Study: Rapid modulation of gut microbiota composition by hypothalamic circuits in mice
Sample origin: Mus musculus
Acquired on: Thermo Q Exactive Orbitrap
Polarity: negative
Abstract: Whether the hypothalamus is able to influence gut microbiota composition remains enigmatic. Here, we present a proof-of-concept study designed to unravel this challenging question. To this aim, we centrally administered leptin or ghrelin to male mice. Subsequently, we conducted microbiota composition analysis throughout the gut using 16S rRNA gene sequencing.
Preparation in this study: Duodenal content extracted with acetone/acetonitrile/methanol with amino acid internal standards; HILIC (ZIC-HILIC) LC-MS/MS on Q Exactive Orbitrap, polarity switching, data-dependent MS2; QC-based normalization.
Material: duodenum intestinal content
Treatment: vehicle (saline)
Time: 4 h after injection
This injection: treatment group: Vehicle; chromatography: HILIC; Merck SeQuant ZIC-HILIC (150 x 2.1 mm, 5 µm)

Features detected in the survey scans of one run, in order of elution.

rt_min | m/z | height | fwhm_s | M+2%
2.59 | 579.390 | 1.1e5 | 13 | -
2.59 | 114.021 | 1.1e5 | 36 | -
2.59 | 218.050 | 1.1e5 | 23 | -
2.59 | 251.077 | 1.1e5 | 13 | -
2.59 | 126.021 | 1.1e5 | 33 | -
2.59 | 116.930 | 1.0e5 | 26 | -
2.59 | 203.057 | 1.0e5 | 33 | -
2.59 | 311.169 | 9.0e4 | 26 | -
2.59 | 264.090 | 8.8e4 | 16 | -
2.59 | 233.103 | 8.8e4 | 20 | -
2.59 | 192.067 | 7.9e4 | 23 | -
2.59 | 100.005 | 7.3e4 | 52 | -
2.59 | 222.027 | 6.8e4 | 33 | -
2.59 | 134.038 | 6.7e4 | 23 | -
2.59 | 175.099 | 6.2e4 | 43 | -
2.59 | 185.047 | 5.8e4 | 26 | -
2.59 | 85.005 | 5.6e4 | 69 | -
2.59 | 125.000 | 5.3e4 | 52 | -
2.59 | 92.976 | 5.0e4 | 82 | -
2.59 | 552.299 | 4.9e4 | 36 | -
2.59 | 189.078 | 4.7e4 | 23 | -
2.64 | 168.068 | 6.7e5 | 10 | -
2.64 | 515.268 | 6.0e5 | 13 | -
2.64 | 290.107 | 5.7e5 | 13 | -
2.64 | 202.073 | 4.2e5 | 13 | -
2.64 | 163.041 | 2.8e5 | 13 | -
2.64 | 140.037 | 2.6e5 | 13 | -
2.64 | 510.289 | 2.6e5 | 16 | -
2.64 | 364.180 | 2.5e5 | 16 | -
2.64 | 137.037 | 2.3e5 | 16 | -
2.64 | 250.068 | 2.3e5 | 10 | -
2.64 | 190.019 | 2.3e5 | 10 | -
2.64 | 217.036 | 2.2e5 | 20 | -
2.64 | 139.005 | 1.7e5 | 20 | -
2.64 | 352.122 | 1.6e5 | 10 | -
2.64 | 274.112 | 1.5e5 | 10 | -
2.64 | 347.045 | 1.4e5 | 10 | -
2.64 | 647.345 | 1.3e5 | 13 | -
2.64 | 249.055 | 1.3e5 | 13 | -
2.64 | 223.065 | 1.3e5 | 20 | -
